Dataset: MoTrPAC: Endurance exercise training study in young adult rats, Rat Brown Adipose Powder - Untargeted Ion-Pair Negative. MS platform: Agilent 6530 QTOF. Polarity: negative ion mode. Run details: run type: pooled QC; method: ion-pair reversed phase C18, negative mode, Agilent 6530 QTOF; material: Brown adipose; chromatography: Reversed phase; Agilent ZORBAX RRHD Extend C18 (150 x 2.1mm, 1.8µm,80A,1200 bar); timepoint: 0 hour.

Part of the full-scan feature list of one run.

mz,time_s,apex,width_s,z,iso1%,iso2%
480.985,247,5.2e3,26,-,-,-
531.920,247,2.7e3,27,-,-,-
538.997,247,2.7e3,26,-,-,-
492.947,247,2.7e3,29,-,-,-
638.971,247,2.5e3,10,-,-,-
349.939,247,2.1e3,26,-,-,-
415.980,247,1.9e3,29,-,-,-
472.866,247,1.9e3,24,-,-,-
456.995,248,4.0e3,28,-,-,-
491.965,248,1.9e3,28,-,-,-
511.951,249,3.9e3,29,-,-,-
368.923,249,2.8e3,28,-,-,-
455.994,249,2.7e3,28,-,-,-
510.935,249,2.3e3,24,-,-,-
687.912,249,2.0e3,25,-,-,-
267.935,250,5.3e3,30,1,25,-
347.946,250,4.5e3,28,-,-,-
482.982,250,3.0e3,28,-,-,-
476.964,250,3.0e3,26,-,-,-
540.968,250,1.9e3,6,-,-,-
234.866,250,1.8e3,28,-,-,-
680.960,250,1.7e3,24,-,-,-
289.883,251,2.5e3,24,-,-,-
449.917,251,2.3e3,26,-,-,-
573.963,251,1.9e3,6,-,-,-
558.964,252,2.5e3,26,-,-,-
518.953,252,2.3e3,24,-,-,-
296.900,252,2.3e3,26,-,-,-
532.917,252,2.0e3,10,-,-,-
531.979,252,2.0e3,25,-,-,-
431.942,252,2.0e3,29,-,-,-
505.870,252,1.7e3,23,-,-,-
394.961,253,2.8e3,27,-,-,-
334.977,253,2.6e3,25,-,-,-
124.008,254,2.6e3,10,-,-,-
282.084,256,2.8e3,6,-,-,-
132.030,258,6.8e3,5,-,-,-
303.015,258,2.8e3,7,-,-,-
244.963,258,2.3e3,7,-,-,-
436.053,258,1.9e3,4,-,-,-
287.050,259,5.2e3,6,-,-,-
229.998,259,4.5e3,9,-,-,-
231.956,259,4.0e3,5,-,-,-
317.980,260,3.2e3,6,-,-,-
247.972,260,2.1e3,10,-,-,-
320.987,260,1.8e3,6,-,-,-
386.987,260,1.8e3,8,-,-,-
462.969,261,1.9e3,7,-,-,-
282.941,263,2.4e3,9,-,-,-
342.983,263,2.3e3,10,-,-,-
475.970,263,1.7e3,24,-,-,-
335.050,264,4.9e3,7,-,-,-
282.959,264,2.5e3,7,-,-,-
325.011,264,2.3e3,7,-,-,-
341.001,265,2.9e3,7,-,-,-
166.013,265,2.6e3,10,-,-,-
364.966,265,2.3e3,8,-,-,-
373.026,265,2.1e3,6,-,-,-
618.924,265,1.7e3,15,-,-,-
390.964,267,2.1e3,20,-,-,-
449.914,267,2.0e3,16,-,-,-
300.953,267,1.9e3,11,-,-,-
251.977,268,2.1e3,13,-,-,-
505.936,268,1.8e3,49,-,-,-
476.964,269,2.4e3,15,-,-,-
576.938,269,2.3e3,54,-,-,-
440.973,269,1.8e3,8,-,-,-
374.992,270,5.5e3,19,-,-,-
423.000,270,3.0e3,19,-,-,-
390.858,270,2.0e3,16,-,-,-
531.979,270,2.0e3,22,-,-,-
365.135,271,3.6e3,9,-,-,-
532.924,271,1.9e3,15,-,-,-
480.985,272,4.3e3,66,-,-,-
463.012,272,3.3e3,15,-,-,-
574.947,272,3.0e3,23,1,49,-
598.958,272,2.6e3,14,-,-,-
580.985,272,1.9e3,13,-,-,-
396.877,272,1.9e3,22,-,-,-
631.959,272,1.9e3,29,-,-,-
474.968,273,5.3e3,20,-,-,-
349.940,273,2.8e3,16,-,-,-
381.009,274,5.0e3,17,-,-,-
511.952,274,4.5e3,18,-,-,-
412.934,274,2.5e3,16,-,-,-
593.952,274,2.4e3,13,-,-,-
431.942,274,2.3e3,24,-,-,-
638.972,274,2.0e3,27,-,-,-
674.944,274,1.9e3,16,-,-,-
556.970,275,4.1e3,44,-,-,-
456.996,275,3.4e3,69,-,-,-
199.851,275,3.1e3,77,-,-,-
353.963,275,2.4e3,19,-,-,-
592.940,275,2.0e3,12,-,-,-
305.023,275,1.8e3,18,-,-,-
429.949,276,4.9e3,20,-,-,-
368.923,276,2.9e3,21,-,-,-
538.998,276,2.2e3,18,-,-,-
687.910,276,1.9e3,15,-,-,-
530.921,276,1.7e3,27,-,-,-
558.965,277,2.2e3,20,-,-,-
610.908,277,1.8e3,41,-,-,-
480.882,277,1.7e3,4,-,-,-
124.008,279,2.6e3,11,-,-,-
476.959,279,2.0e3,7,-,-,-
580.024,280,3.1e3,11,-,-,-
331.091,280,2.4e3,7,-,-,-
586.041,280,2.2e3,9,-,-,-
143.992,280,2.2e3,20,-,-,-
538.000,280,2.0e3,48,-,-,-
634.967,280,1.9e3,10,-,-,-
337.026,281,7.9e3,7,-,-,-
246.075,281,7.3e3,8,-,-,-
404.064,281,7.2e3,9,1,20,-
351.133,281,6.3e3,6,-,-,-
340.034,281,5.5e3,9,-,-,-
509.122,281,4.5e3,6,-,-,-
338.032,281,3.7e3,8,-,-,-
445.091,281,3.3e3,7,-,-,-
500.003,281,3.2e3,5,-,-,-
173.103,281,3.0e3,6,-,-,-
451.114,281,2.7e3,4,-,-,-
372.992,281,2.7e3,11,-,-,-
480.050,281,2.5e3,9,-,-,-
61.989,281,2.4e3,12,-,-,-
173.962,281,2.3e3,8,-,-,-
436.149,281,2.2e3,6,-,-,-
255.105,281,2.2e3,8,-,-,-
303.989,281,2.1e3,7,-,-,-
532.177,281,2.1e3,5,-,-,-
524.086,281,1.9e3,6,-,-,-
377.938,281,1.8e3,8,-,-,-
435.852,281,1.8e3,7,-,-,-
522.035,281,1.8e3,12,-,-,-
619.007,281,1.7e3,11,-,-,-
442.084,282,5.9e3,6,-,-,-
422.037,282,5.0e3,8,1,32,47
427.119,282,4.6e3,7,-,-,-
360.163,282,3.4e3,6,-,-,-
486.068,282,2.9e3,9,-,-,-
103.920,282,2.9e3,9,-,-,-
280.013,282,2.8e3,8,-,-,-
527.094,282,2.6e3,8,-,-,-
342.030,282,2.4e3,9,-,-,-
346.056,282,2.3e3,8,-,-,-
582.020,282,2.2e3,6,-,-,-
662.028,282,2.1e3,9,-,-,-
485.033,282,2.1e3,4,-,-,-
562.053,282,2.0e3,7,-,-,-
328.078,282,1.9e3,8,-,-,-
509.031,282,1.9e3,4,-,-,-
554.969,282,1.9e3,16,-,-,-
609.099,282,1.8e3,7,-,-,-
577.018,282,1.7e3,10,-,-,-
504.040,283,3.7e3,9,1,46,-
419.030,283,3.2e3,9,-,-,-
337.927,283,2.9e3,10,-,-,-
454.997,283,2.6e3,8,-,-,-
334.919,283,2.0e3,9,-,-,-
496.021,283,1.8e3,9,-,-,-
495.016,283,1.7e3,14,-,-,-
470.975,284,2.1e3,7,-,-,-
632.956,284,2.0e3,41,-,-,-
537.001,284,1.9e3,12,-,-,-
116.972,284,1.8e3,10,-,-,-
600.970,286,1.9e3,11,-,-,-
244.014,290,2.2e3,8,-,-,-
400.987,291,1.9e3,8,-,-,-
476.965,293,2.3e3,21,-,-,-
611.926,294,2.6e3,34,-,-,-
368.923,295,3.1e3,48,-,-,-
605.036,296,4.9e3,12,1,48,-
340.995,296,3.0e3,50,-,-,-
569.103,297,4.1e3,11,-,-,-
574.949,297,2.7e3,40,-,-,-
558.964,297,1.9e3,19,-,-,-
603.041,297,1.7e3,7,-,-,-
428.027,298,3.4e3,10,-,-,-
607.904,298,2.2e3,47,-,-,-
534.926,299,2.0e3,53,-,-,-
286.060,299,1.8e3,10,-,-,-
631.954,301,1.8e3,49,-,-,-
533.950,301,1.8e3,14,-,-,-
370.921,302,2.1e3,64,-,-,-
431.942,302,2.0e3,47,-,-,-
532.923,302,2.0e3,22,-,-,-
510.935,302,1.9e3,45,-,-,-
367.916,303,3.1e3,78,-,-,-
525.898,303,2.1e3,38,-,-,-
450.917,303,1.7e3,17,-,-,-
299.006,304,7.6e3,79,-,-,-
394.960,304,2.8e3,40,-,-,-
605.910,304,2.6e3,48,-,-,-
656.946,304,2.0e3,26,-,-,-
238.970,304,1.8e3,24,-,-,-
289.883,305,3.1e3,56,-,-,-
390.860,305,2.3e3,35,-,-,-
447.922,306,4.7e3,55,-,-,-
366.923,306,2.2e3,55,-,-,-
705.888,306,1.8e3,26,-,-,-
592.940,306,1.8e3,30,-,-,-
573.968,307,2.2e3,60,-,-,-
371.887,308,2.0e3,50,-,-,-
518.954,308,1.8e3,15,-,-,-
499.981,308,1.8e3,7,-,-,-
445.924,309,1.7e3,12,-,-,-
447.062,310,5.2e3,8,1,47,-
427.083,310,4.5e3,9,1,35,-
525.004,310,2.9e3,8,-,-,-
545.028,310,2.1e3,8,-,-,-
464.029,310,1.9e3,10,-,-,-
234.866,311,2.3e3,64,-,-,-
526.008,311,2.3e3,7,-,-,-
546.987,311,1.7e3,11,-,-,-
274.105,312,2.7e3,6,-,-,-
400.978,312,2.4e3,31,-,-,-
529.925,313,4.8e3,57,-,-,-
318.976,313,2.9e3,55,-,-,-
449.917,313,2.9e3,61,-,-,-
440.970,313,1.9e3,41,-,-,-
352.948,313,1.8e3,40,-,-,-
189.957,315,5.6e3,91,-,-,-
223.020,315,1.8e3,34,-,-,-
365.919,316,7.1e3,112,-,-,-
416.980,316,3.8e3,43,-,-,-
516.955,317,4.0e3,48,-,-,-
422.997,317,3.9e3,44,-,-,-
334.977,317,2.3e3,32,-,-,-
195.051,317,2.1e3,10,-,-,-
209.964,317,2.0e3,67,-,-,-
347.946,318,4.8e3,81,-,-,-
544.977,318,2.0e3,9,1,52,-
533.953,318,1.9e3,9,-,-,-
467.034,318,1.9e3,8,-,-,-
207.967,318,1.8e3,91,-,-,-
613.918,318,1.8e3,23,-,-,-
532.916,318,1.8e3,5,-,-,-
498.984,319,3.4e3,49,-,-,-
580.987,319,2.0e3,68,-,-,-
398.982,320,5.7e3,55,-,-,-
434.951,320,3.7e3,54,-,-,-
491.964,320,2.9e3,44,-,-,-
586.936,320,2.5e3,35,-,-,-
331.981,320,2.3e3,35,-,-,-
587.937,320,2.1e3,21,-,-,-
449.976,320,1.9e3,20,-,-,-
615.953,320,1.8e3,13,-,-,-
455.995,321,3.1e3,77,-,-,-
531.921,321,2.8e3,52,-,-,-
492.942,321,2.1e3,7,-,-,-
623.884,321,2.0e3,53,-,-,-
504.999,321,2.0e3,72,-,-,-
482.982,321,1.8e3,22,-,-,-
173.014,322,2.1e3,11,-,-,-
532.924,322,2.0e3,25,-,-,-
607.902,322,1.9e3,34,-,-,-
409.961,322,1.8e3,48,-,-,-
517.964,322,1.8e3,60,-,-,-
202.987,322,1.7e3,67,-,-,-
432.982,323,3.3e3,4,-,-,-
415.063,323,3.0e3,7,-,-,-
218.007,323,2.1e3,32,-,-,-
531.979,323,2.1e3,42,-,-,-
497.982,323,2.0e3,51,-,-,-
484.904,324,2.6e3,48,-,-,-
413.983,325,2.2e3,73,-,-,-
375.020,327,3.2e3,8,-,-,-
135.030,327,2.9e3,11,-,-,-
250.975,327,2.3e3,7,-,-,-
533.945,327,1.9e3,6,-,-,-
505.934,328,2.0e3,51,-,-,-
332.974,328,1.8e3,8,-,-,-
293.019,329,2.6e3,12,-,-,-
415.980,329,2.6e3,37,-,-,-
730.204,329,2.2e3,5,-,-,-
748.124,329,2.2e3,5,-,-,-
159.940,330,4.6e3,78,-,-,-
416.985,330,2.7e3,8,-,-,-
448.921,330,2.0e3,22,-,-,-
533.956,330,1.8e3,7,-,-,-
504.935,332,3.1e3,27,-,-,-
363.921,332,2.6e3,51,-,-,-
462.926,332,2.5e3,61,-,-,-
492.953,332,1.8e3,11,-,-,-
372.964,333,5.4e3,6,-,-,-
371.006,333,2.8e3,4,-,-,-
453.010,333,2.6e3,5,-,-,-
373.991,333,2.3e3,35,-,-,-
445.918,333,2.0e3,14,-,-,-
267.935,334,7.5e3,81,-,-,-
355.041,334,4.9e3,5,-,-,-
388.978,334,3.1e3,5,-,-,-
437.044,334,2.4e3,4,-,-,-
227.921,334,1.9e3,7,-,-,-
156.945,335,2.0e3,17,-,-,-
230.870,335,1.8e3,33,-,-,-
408.937,335,1.8e3,8,-,-,-
232.976,336,6.3e3,20,-,-,-
201.958,336,3.8e3,8,-,-,-
362.292,336,3.4e3,5,-,-,-
480.882,336,2.4e3,30,-,-,-
142.991,336,1.7e3,9,-,-,-
118.925,337,4.7e3,67,-,-,-
422.932,337,4.0e3,43,-,-,-
390.967,337,3.3e3,19,-,-,-
433.178,338,3.0e3,5,-,-,-
390.972,338,2.5e3,11,-,-,-
258.864,338,2.3e3,10,-,-,-
289.993,338,1.8e3,43,-,-,-
132.924,339,7.9e3,24,-,-,-
730.202,339,6.3e3,6,1,36,-
701.112,339,3.4e3,6,-,-,-
485.032,339,3.4e3,6,-,-,-
479.913,339,2.6e3,13,-,-,-
561.915,339,1.8e3,13,-,-,-
748.124,340,7.1e3,5,1,32,-
288.950,340,4.2e3,9,-,-,-
377.005,340,4.1e3,7,1,36,-
406.097,340,4.0e3,7,-,-,-
449.974,340,2.9e3,10,-,-,-
424.019,340,2.2e3,8,-,-,-
116.037,340,2.1e3,5,-,-,-
202.929,340,1.9e3,8,-,-,-
413.000,340,1.8e3,10,-,-,-
435.961,341,7.0e3,7,-,-,-
142.999,341,6.0e3,6,-,-,-
303.953,341,5.0e3,8,-,-,-
129.020,341,3.8e3,7,-,-,-
445.978,341,3.6e3,8,-,-,-
417.948,341,3.0e3,7,-,-,-
99.009,341,3.0e3,9,-,-,-
317.970,341,2.4e3,5,-,-,-
399.941,341,2.3e3,7,-,-,-
551.021,341,1.9e3,4,-,-,-
536.928,341,1.7e3,9,-,-,-
496.026,342,7.0e3,5,-,-,-
363.974,342,4.4e3,8,-,-,-
493.018,342,4.2e3,5,-,-,-
347.025,342,4.1e3,7,-,-,-
349.013,342,3.7e3,5,-,-,-
521.963,342,2.7e3,10,-,-,-
112.988,342,2.6e3,6,-,-,-
270.977,342,2.5e3,7,-,-,-
330.999,342,2.4e3,8,-,-,-
593.949,342,2.3e3,10,-,-,-
436.955,342,2.3e3,8,-,-,-
181.012,342,2.0e3,11,-,-,-
462.032,342,1.9e3,4,-,-,-
399.029,343,5.9e3,6,-,-,-
481.954,343,5.9e3,6,-,-,-
380.029,343,5.4e3,5,-,-,-
586.098,343,5.2e3,4,-,-,-
475.010,343,4.1e3,6,1,29,-
464.033,343,3.9e3,4,-,-,-
521.047,343,3.4e3,6,-,-,-
533.188,343,3.4e3,4,-,-,-
557.006,343,2.8e3,5,-,-,-
434.986,343,2.8e3,11,-,-,-
597.032,343,2.4e3,6,-,-,-
589.107,343,2.4e3,4,-,-,-
366.015,343,2.3e3,5,-,-,-
352.980,343,2.1e3,9,-,-,-
370.951,343,2.1e3,10,-,-,-
509.966,343,1.9e3,7,-,-,-
397.032,343,1.8e3,6,-,-,-
302.067,344,4.9e3,5,-,-,-
554.982,344,3.1e3,7,-,-,-
304.064,344,2.3e3,4,-,-,-
530.930,344,1.8e3,15,-,-,-
413.987,345,1.9e3,15,-,-,-
480.983,346,1.8e3,10,-,-,-
381.011,347,2.6e3,11,-,-,-
464.920,347,2.3e3,9,-,-,-
415.983,347,2.1e3,16,-,-,-
491.966,347,1.9e3,12,-,-,-
516.956,348,2.0e3,7,-,-,-
263.994,349,3.9e3,32,-,-,-
306.084,349,2.5e3,5,-,-,-
199.851,349,1.9e3,7,-,-,-
415.979,350,2.2e3,7,-,-,-
211.960,350,2.1e3,48,-,-,-
369.945,350,1.8e3,8,-,-,-
100.934,352,4.4e3,21,-,-,-
115.922,352,4.3e3,7,-,-,-
251.975,353,6.1e3,51,-,-,-
119.036,353,4.9e3,4,-,-,-
131.945,353,2.9e3,7,-,-,-
61.990,353,2.9e3,6,-,-,-
209.032,353,2.4e3,9,-,-,-
454.064,353,2.0e3,4,-,-,-
440.047,353,2.0e3,4,-,-,-
541.069,353,1.9e3,4,-,-,-
308.099,354,6.0e3,7,1,18,-
131.928,354,2.0e3,6,-,-,-
325.905,354,2.0e3,11,-,-,-
344.970,355,3.1e3,4,-,-,-
362.292,355,2.5e3,4,-,-,-
632.204,356,3.6e3,4,1,21,-
447.959,357,5.3e3,4,-,-,-
316.035,357,4.9e3,5,-,-,-
